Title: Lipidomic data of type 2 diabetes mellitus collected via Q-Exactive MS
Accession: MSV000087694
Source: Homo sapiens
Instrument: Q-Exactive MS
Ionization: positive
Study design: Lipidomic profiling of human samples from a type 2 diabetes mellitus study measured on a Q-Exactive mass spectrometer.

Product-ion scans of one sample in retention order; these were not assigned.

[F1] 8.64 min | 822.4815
productMz: [86.0969,92.0204,125.0001,184.0731,185.0764,822.4788]
RelativeIntensity: [0.067,0.025,0.029,0.311,0.010,1.000]

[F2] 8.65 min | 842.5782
productMz: [59.0612,60.0815,86.0969,184.0732]
RelativeIntensity: [1.000,0.213,0.062,0.237]

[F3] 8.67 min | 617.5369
productMz: [57.0707,59.0612,60.0816,62.0521,208.1440,209.1283,218.1293,292.2015,540.4518,558.4622,559.4659,617.5411]
RelativeIntensity: [0.054,0.229,0.046,0.052,0.052,0.150,0.061,0.289,0.066,1.000,0.129,0.148]

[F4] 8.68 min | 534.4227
productMz: [116.9682,195.0360,340.3935]
RelativeIntensity: [0.555,1.000,0.149]

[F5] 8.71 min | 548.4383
productMz: [100.1125,116.9681,195.0360,354.4089,355.4129]
RelativeIntensity: [0.048,0.072,0.108,1.000,0.129]

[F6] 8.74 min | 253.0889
productMz: [59.0612,108.9268,116.9681,126.9371,132.9631,168.9838,195.0359]
RelativeIntensity: [1.000,0.235,0.472,0.042,0.070,0.179,0.469]

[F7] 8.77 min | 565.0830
productMz: [59.0611,89.0603,92.0229,116.9681,118.9838,133.0857,195.0360,196.0396,268.9494,310.9969,329.0057,371.0541,547.3293]
RelativeIntensity: [0.046,0.161,0.032,0.497,0.034,0.075,1.000,0.045,0.074,0.050,0.089,0.644,0.065]

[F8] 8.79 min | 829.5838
productMz: [58.9882,86.0970,92.0198,124.9996,146.9815,184.0734,185.9018,219.1742,300.9349,381.8160,647.4962,670.9501,829.5847]
RelativeIntensity: [0.042,0.229,0.093,0.065,0.075,0.496,0.052,1.000,0.055,0.055,0.088,0.068,0.423]

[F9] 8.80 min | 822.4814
productMz: [60.0816,71.0736,86.0970,125.0000,146.9816,184.0732,639.4944,763.4918,804.5529]
RelativeIntensity: [0.042,0.030,0.286,0.108,0.081,1.000,0.161,0.042,0.068]

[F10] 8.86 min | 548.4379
productMz: [59.0612,71.0863,100.1126,116.9680,161.1321,175.1480,195.0361,235.1690,348.2501,354.4090,355.4124]
RelativeIntensity: [0.053,0.033,0.036,0.064,0.059,0.041,0.111,0.034,0.088,1.000,0.128]

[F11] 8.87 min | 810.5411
productMz: [86.0969,124.9999,184.0732,616.1777,810.5377]
RelativeIntensity: [0.172,0.102,1.000,0.040,0.099]

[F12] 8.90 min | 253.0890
productMz: [59.0612,108.9268,116.9682,132.9630,168.9836,195.0360]
RelativeIntensity: [1.000,0.151,0.431,0.040,0.096,0.441]
